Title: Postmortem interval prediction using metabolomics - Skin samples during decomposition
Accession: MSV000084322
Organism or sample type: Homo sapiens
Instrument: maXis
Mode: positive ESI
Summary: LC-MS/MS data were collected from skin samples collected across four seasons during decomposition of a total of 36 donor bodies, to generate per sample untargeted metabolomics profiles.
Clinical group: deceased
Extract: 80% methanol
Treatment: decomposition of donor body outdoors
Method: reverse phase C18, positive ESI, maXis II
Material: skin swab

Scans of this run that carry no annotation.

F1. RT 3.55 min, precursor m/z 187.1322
**major (over 25%)** 187.1286
**moderate (5 to 25%)** 85.0286	111.0811	116.0911	123.1043	123.1166	127.0623	127.1091	142.1628	150.0745	163.1156	168.1469	168.1713	169.0959	169.1221	181.1250

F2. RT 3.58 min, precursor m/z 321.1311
**major (over 25%)** 321.1309
**moderate (5 to 25%)** 112.0295	123.0430	123.1069	175.1132	183.1445	185.0474	200.0247	225.1605	233.1899	240.0705	247.0825	253.1250	267.0450	269.1253	275.0959	278.0690	281.0643	293.1662	302.2115	319.0365	319.2397

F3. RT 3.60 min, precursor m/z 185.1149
**major (over 25%)** 125.0961	130.0770	143.9958	145.1087	149.1030	150.1020	163.1032	167.1039

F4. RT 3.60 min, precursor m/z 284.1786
**major (over 25%)** 107.0487	189.1254
**moderate (5 to 25%)** 119.0868	121.0241	161.0909	170.0768	171.1269	183.0839	187.0946	195.1688	196.0131	212.1921	223.0859	242.1372	247.2434	265.1161	265.1808	265.2469	268.1487	272.0946	275.1218	282.2138

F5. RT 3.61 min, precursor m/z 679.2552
**major (over 25%)** 337.0988	365.1371	366.1367
**moderate (5 to 25%)** 338.1078	365.1843
**minor (up to 5%)** 346.2648	367.1354	677.3438

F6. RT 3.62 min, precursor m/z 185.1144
**major (over 25%)** 142.1293	149.1013	163.1206	164.1091	167.1080	167.1333

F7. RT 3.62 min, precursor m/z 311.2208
**major (over 25%)** 105.0743	109.0639	109.0963	125.1001	137.0621	157.0816	164.1090	175.1161	220.9865	229.1749	265.1331	265.1544	275.1273	275.1746	275.2006	276.1888	292.1950	292.2272	293.2083	295.1520	309.1503	309.2145

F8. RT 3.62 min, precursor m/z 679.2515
**major (over 25%)** 337.1010	365.1348
**moderate (5 to 25%)** 338.1043	365.1966	366.1344
**minor (up to 5%)** 339.1147	365.0532	367.1371	367.2011

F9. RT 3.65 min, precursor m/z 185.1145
**major (over 25%)** 107.0886	154.1190	157.0123	161.0972	163.1179	167.1084	168.1021
**moderate (5 to 25%)** 169.1379

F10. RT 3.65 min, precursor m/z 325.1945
**major (over 25%)** 125.0892	131.0678	135.1077	145.1010	158.1188	182.1000	184.0929	184.1277	193.1215	199.1077	207.1460	225.0741	264.1490	267.0543	267.1537	289.1169	307.1914	309.2019	323.1508	323.1918	323.2241	325.1903

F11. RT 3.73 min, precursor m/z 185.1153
**major (over 25%)** 124.1180	163.1181	181.1194	185.1146
**moderate (5 to 25%)** 85.0274	99.0643	107.0838	121.0938	128.0937	134.9762	138.1397	157.0566	160.9761	166.1450	167.1026	167.1300	182.0911

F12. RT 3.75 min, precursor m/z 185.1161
**major (over 25%)** 163.1159	185.1138
**moderate (5 to 25%)** 112.0879	127.0945	140.1110	142.0972	162.0036	167.0669	167.1399	180.1672

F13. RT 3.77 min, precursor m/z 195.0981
**major (over 25%)** 133.1009	195.0953
**moderate (5 to 25%)** 79.0598	91.0578	154.9585	161.1144	165.0535	178.0805

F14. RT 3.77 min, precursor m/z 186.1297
**major (over 25%)** 97.0578	113.0280	159.9101	160.8508	163.1073	164.1085	169.0410	169.0810	169.1111	169.1246	180.0168	181.1033	181.1265
**moderate (5 to 25%)** 147.1171	167.0737

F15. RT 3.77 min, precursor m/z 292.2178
**major (over 25%)** 91.0578	99.0430	99.0811	105.0467	107.0665	119.0029	121.1030	161.0991	161.1375	170.1166	189.1539	193.1629	196.1753	215.1353	231.1492	232.2081	236.1385	239.0906	273.1814	274.1529	274.2085	275.2081

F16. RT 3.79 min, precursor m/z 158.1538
**major (over 25%)** 95.0882	113.0967	158.1502
**moderate (5 to 25%)** 112.1095	113.0744	139.0830	141.0859
**minor (up to 5%)** 96.0018

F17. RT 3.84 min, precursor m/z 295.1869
**major (over 25%)** 209.1156	277.2188	278.2168	293.1796
**moderate (5 to 25%)** 93.0731	109.0567	109.1044	125.0578	149.1232	157.1016	178.0816	179.1154	189.1042	191.1101	192.1478	203.0963	250.1959	259.1303	277.1527	278.1082	293.1320	293.2094

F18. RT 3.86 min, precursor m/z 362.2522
**major (over 25%)** 163.0781	360.2168	362.2566
**moderate (5 to 25%)** 93.0728	139.0786	164.0797	166.0526	172.1397	173.1189	191.0845	196.1296	214.1249	214.1438	218.8360	234.1300	234.1461	245.1564	262.1486	333.1573	347.1833	360.1475	360.2447

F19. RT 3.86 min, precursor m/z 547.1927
**major (over 25%)** 337.1034	338.1053
**moderate (5 to 25%)** 233.0761	335.1890	337.0246
**minor (up to 5%)** 234.0779	339.1061

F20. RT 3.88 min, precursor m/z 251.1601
**major (over 25%)** 251.1622
**moderate (5 to 25%)** 139.1494	166.0694	196.0879	207.0287	211.0677	233.1403	243.0673	245.0452	249.1795
**minor (up to 5%)** 215.0447	215.1143	235.1247

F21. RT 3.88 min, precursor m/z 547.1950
**major (over 25%)** 337.1025
**moderate (5 to 25%)** 233.0792	338.1088
**minor (up to 5%)** 233.0415	339.1130

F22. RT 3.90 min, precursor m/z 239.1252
**major (over 25%)** 163.0715	239.1247
**moderate (5 to 25%)** 164.0750	221.1932	226.0331	232.1387
**minor (up to 5%)** 88.1150	97.0686	109.1025	117.0723	118.0502	165.0895	167.0720	181.1199	196.0652	223.1524	223.1717	237.1455

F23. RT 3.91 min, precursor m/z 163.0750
**major (over 25%)** 105.0331	163.0716
**moderate (5 to 25%)** 89.0565	106.0286	130.9375	151.0452
**minor (up to 5%)** 106.9353	107.0500	107.1270	156.0792

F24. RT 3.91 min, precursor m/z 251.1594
**major (over 25%)** 251.1576
**moderate (5 to 25%)** 105.0276	136.0386	189.1228	211.1356	249.1549
**minor (up to 5%)** 127.0358	139.0816	141.1262	159.1197	161.0900	164.1073	169.0303	207.1173	207.1776	216.1274	217.1584	219.0462	223.1299	233.1632	236.1257	247.0872

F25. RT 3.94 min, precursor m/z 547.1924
**major (over 25%)** 337.1025
**moderate (5 to 25%)** 233.0791	261.1046	307.1486	338.0989
**minor (up to 5%)** 163.0255	192.1078	234.0683	244.1329	251.1204	262.1100	275.1292	287.1180	295.1387	309.1759	329.0978	337.0201	340.0387	417.2294	527.3788	530.3174	545.2582

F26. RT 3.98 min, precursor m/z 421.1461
**major (over 25%)** 421.1461
**moderate (5 to 25%)** 419.2343
**minor (up to 5%)** 95.0491	105.0443	113.0459	136.1078	170.1565	180.9481	219.0659	227.1255	229.1503	233.0695	237.0464	259.2117	261.1115	269.1683	271.1051	286.1904	296.0903	333.1077	341.1782	403.2276

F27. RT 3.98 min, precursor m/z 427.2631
**major (over 25%)** 427.2640
**moderate (5 to 25%)** 425.2418
**minor (up to 5%)** 88.0346	121.1032	144.9257	167.1054	169.1271	170.0831	177.0567	178.9963	236.1189	245.1569	268.1184	269.1399	271.0197	316.2184	329.2194	370.1691	391.2014	412.3068	415.1666	425.1726

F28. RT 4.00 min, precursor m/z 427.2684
**major (over 25%)** 427.2678
**moderate (5 to 25%)** 151.0063	173.1308	178.9976	182.9943	187.1101	191.0315	198.1120	228.1237	230.1299	232.1303	255.1080	259.1224	261.0998	285.1749	291.2060	308.2351	355.2262	383.1106	425.1264	425.2112	425.2563

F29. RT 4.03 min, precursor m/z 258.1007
**major (over 25%)** 105.0331	163.0715	164.0732	197.0142	258.0999
**moderate (5 to 25%)** 106.0365	150.0500	160.9884	163.0326	165.0835	178.9940	191.0553	192.0584	209.0552	215.0211	216.0313	231.1358	239.0846	239.1290	240.1345	241.0767	249.1103

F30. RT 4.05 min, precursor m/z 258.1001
**major (over 25%)** 105.0303	160.9951	163.0729	164.0693	179.0002	197.0123	215.0176	258.1002
**moderate (5 to 25%)** 106.0353	107.0406	114.9999	160.9559	163.0351	163.1282	209.0752	214.0191	223.1723	237.0402	239.1213	240.1293	242.1423	242.1794

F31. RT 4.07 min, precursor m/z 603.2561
**major (over 25%)** 261.1103	365.1354
**moderate (5 to 25%)** 366.1394
**minor (up to 5%)** 262.1145	365.1906	366.0960

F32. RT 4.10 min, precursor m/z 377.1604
**major (over 25%)** 258.1005
**moderate (5 to 25%)** 160.9922	178.9983	277.0761	295.0829	313.0936
**minor (up to 5%)** 105.0336	197.0153	197.0834	215.0204	258.0477	260.1115

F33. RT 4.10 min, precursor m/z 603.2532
**major (over 25%)** 261.1082	365.1348
**moderate (5 to 25%)** 262.1088	366.1355
**minor (up to 5%)** 367.1332	367.2019

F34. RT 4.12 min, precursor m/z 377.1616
**major (over 25%)** 258.0950
**moderate (5 to 25%)** 109.0645	129.0876	149.0391	150.1336	160.9925	178.9971	191.0571	193.0530	197.0109	215.0240	222.0392	237.0359	259.0998	260.0995	261.1058	277.0784	295.0782	295.1255	297.0773	375.1779	375.2027

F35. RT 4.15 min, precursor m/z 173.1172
**major (over 25%)** 85.0286	109.0857	109.1002	111.0749	116.0621	119.0804	130.1175	132.0612	155.1021	156.1173
**moderate (5 to 25%)** 98.0926

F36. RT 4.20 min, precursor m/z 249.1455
**major (over 25%)** 249.1437
**moderate (5 to 25%)** 145.0885	197.0078	212.0978	230.0831	247.0908
**minor (up to 5%)** 103.9751	133.0903	155.0715	171.1000	212.1142	233.1041	242.9873

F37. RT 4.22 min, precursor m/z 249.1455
**major (over 25%)** 124.0864	156.1107	163.1003	173.0817	173.1000	203.1360	209.1171	215.0318	230.1499	231.1371	233.0844

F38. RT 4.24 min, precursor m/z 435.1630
**major (over 25%)** 435.1620
**moderate (5 to 25%)** 433.2233
**minor (up to 5%)** 175.1071	189.9898	207.0325	233.0790	235.1299	261.1205	267.0932	285.0798	347.1964	353.1667	377.1576	399.2045	415.2455	415.3028	417.2631	418.2725	419.2082	433.0932	433.1381	433.3155

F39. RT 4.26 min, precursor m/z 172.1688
**major (over 25%)** 172.1658
**moderate (5 to 25%)** 93.0712	95.0746	99.0398	116.1047	135.0853	163.0820
**minor (up to 5%)** 127.1087	132.0152

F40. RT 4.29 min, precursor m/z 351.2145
**major (over 25%)** 351.2110
**moderate (5 to 25%)** 349.1953
**minor (up to 5%)** 85.0654	95.0848	110.0731	119.0908	121.0990	128.8738	183.1076	193.1094	197.0845	210.1155	223.1257	225.0799	227.0593	236.1193	245.1949	255.1567	279.1979	331.2652	335.1029	349.1608

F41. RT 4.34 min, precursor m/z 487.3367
**major (over 25%)** 227.1272	245.1329	485.1920	485.3737	487.3369
**moderate (5 to 25%)** 148.0638	158.1440	186.0885	189.1008	217.1176	243.0346	249.0556	261.0262	261.1125	317.0631	467.3573	470.1416	471.2721	484.3620	485.2260	485.2756	485.3252

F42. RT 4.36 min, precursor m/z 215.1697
**major (over 25%)** 130.0500	148.0622	150.1356
**moderate (5 to 25%)** 99.0738	102.0575	109.1039	114.0948	127.1159	132.0516	143.1022	162.1827	163.1506	164.1428	170.0880	172.0838	191.1959	197.1140	213.2303
**minor (up to 5%)** 81.9172

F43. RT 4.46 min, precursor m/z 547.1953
**major (over 25%)** 337.1046
**moderate (5 to 25%)** 233.0789	337.0258	338.0993
**minor (up to 5%)** 261.1126	545.3188

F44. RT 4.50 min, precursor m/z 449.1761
**major (over 25%)** 449.1785
**moderate (5 to 25%)** 164.1058	276.1883	333.0785	333.2037	429.2408	447.1881	447.2757
**minor (up to 5%)** 181.0466	209.0372	233.0614	237.1500	241.1311	245.1421	261.1136	278.1162	336.1994	355.9056	373.1147	383.1795	417.2983	429.2123

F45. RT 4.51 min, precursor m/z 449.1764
**major (over 25%)** 449.1746
**moderate (5 to 25%)** 245.1349	276.1958	333.0929	429.2425	447.2795
**minor (up to 5%)** 91.0581	163.0403	189.0608	189.1191	227.1243	241.1466	259.1380	261.1194	288.1950	411.2242	415.2838	429.2272	430.2480	431.2791	447.1911	447.2267

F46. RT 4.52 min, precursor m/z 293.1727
**major (over 25%)** 81.0378	123.0396	153.0149	161.1023	165.0859	179.1049	183.0975	189.1132	275.1954	277.1775	277.2163	293.1696
**moderate (5 to 25%)** 95.0869	97.0628	109.1038	110.0661	133.0946	169.0861	257.1839	271.1011	277.1530	291.1755

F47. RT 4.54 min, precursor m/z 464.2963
**major (over 25%)** 168.0654	170.0822
**moderate (5 to 25%)** 162.0713	169.0480	169.0733	171.0883	182.0800	206.0798	277.2095	288.1194	292.1852	295.2287	317.1873	324.1006	335.1726	336.1660	365.1439	444.3230	446.2890	462.2692	462.3459	464.2980

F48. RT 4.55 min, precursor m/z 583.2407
**major (over 25%)** 267.1546	337.1117	463.1905	523.2133	580.2950	583.2385
**moderate (5 to 25%)** 175.1122	182.1529	197.1158	201.1273	237.1214	238.0949	243.1355	267.1100	283.2021	449.2809	464.1995	563.3217	580.3514	581.2557	581.3016	581.3945

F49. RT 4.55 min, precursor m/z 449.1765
**major (over 25%)** 429.2407	447.2654	449.1774
**moderate (5 to 25%)** 98.0703	149.0208	149.0376	149.0536	164.1031	193.0856	203.1375	209.0766	227.1286	241.1385	245.1324	249.1481	259.1438	261.1108	264.1677	277.1410	327.1367	447.1587	447.3478

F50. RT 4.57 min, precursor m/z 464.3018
**major (over 25%)** 169.0750	170.0792	432.2680
**moderate (5 to 25%)** 149.0275	149.0415	149.0604	162.0726	163.1084	168.0374	168.0632	171.0645	171.0868	189.1130	193.0943	291.2098	414.2720	433.2749	444.3301	446.2986	462.2553	462.3226	462.3478

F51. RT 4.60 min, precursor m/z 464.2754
**major (over 25%)** 168.0647	170.0800	432.2766	433.2805	464.2704
**moderate (5 to 25%)** 125.0932	149.0610	155.0539	169.0641	171.0899	204.0764	236.1332	261.1841	277.2193	280.2254	292.1906	319.1607	320.1548	432.1685	462.2158	462.2804	462.3321

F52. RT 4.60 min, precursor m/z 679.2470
**major (over 25%)** 337.1012	353.0995	365.1330	366.1355
**moderate (5 to 25%)** 337.0463	338.1072	349.1891	353.2203	354.1059	367.2095
**minor (up to 5%)** 337.1561	348.1891	351.2134	365.2022	369.1623

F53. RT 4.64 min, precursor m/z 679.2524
**major (over 25%)** 337.1034	365.1343
**moderate (5 to 25%)** 338.1108	365.2002	366.1397	367.1437	367.2278
**minor (up to 5%)** 335.1786	367.1938

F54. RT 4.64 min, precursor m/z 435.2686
**major (over 25%)** 435.2704
**moderate (5 to 25%)** 177.0619	221.0861	224.1316	225.1078	250.1573	277.1625	336.2167	349.1407	358.2862	371.0666	375.2130	389.1945	415.2002	418.2008	418.2958	420.1441	420.2571	420.3346	432.3258	433.2028	433.2643

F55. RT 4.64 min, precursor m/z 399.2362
**major (over 25%)** 102.0891	111.0762	119.0579	143.1052	148.0613	170.1924	183.0989	187.0701	189.1103	209.0832	211.1356	214.2199	227.1317	229.1149	272.2208	284.2087	344.1825	379.2569	381.2383	397.2237	397.2598	399.2421

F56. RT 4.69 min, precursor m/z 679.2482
**major (over 25%)** 337.1011	365.1351
**moderate (5 to 25%)** 335.1838	338.1052	353.1010	365.0740	366.1352	367.2191
**minor (up to 5%)** 336.1875	339.1803	349.2039	351.2227	364.2076	367.1516	677.3320	677.4194

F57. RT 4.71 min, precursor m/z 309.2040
**major (over 25%)** 107.0514	107.0891	125.0998	154.0793	163.1130	171.1007	175.1163	247.0893	248.1233	252.0551	255.1639	257.1844	262.1909	275.1931	289.1841	290.1828	291.1997	293.1288	293.2105	307.1610	307.1941	309.2013

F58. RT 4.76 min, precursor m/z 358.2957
**major (over 25%)** 189.1142	358.2930
**moderate (5 to 25%)** 97.1013	123.0859	127.0749	147.1150	149.0301	153.0867	163.0737	179.1071	201.1504	213.1448	228.0985	252.2055	275.1950	293.1635	322.2843	323.2828	338.2755	341.1646	341.2917	356.2565

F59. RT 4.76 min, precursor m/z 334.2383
**major (over 25%)** 149.0628	279.2292	334.2367
**moderate (5 to 25%)** 105.0329	141.0963	149.0222	151.0671	156.0910	157.0893	194.1180	203.0439	219.0592	220.1585	234.1302	242.2967	261.2236	289.2162	297.2155	299.1850	317.2458	318.1199	332.1631

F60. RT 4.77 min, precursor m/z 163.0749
**major (over 25%)** 105.0323	163.0719
**moderate (5 to 25%)** 104.9999	144.0427
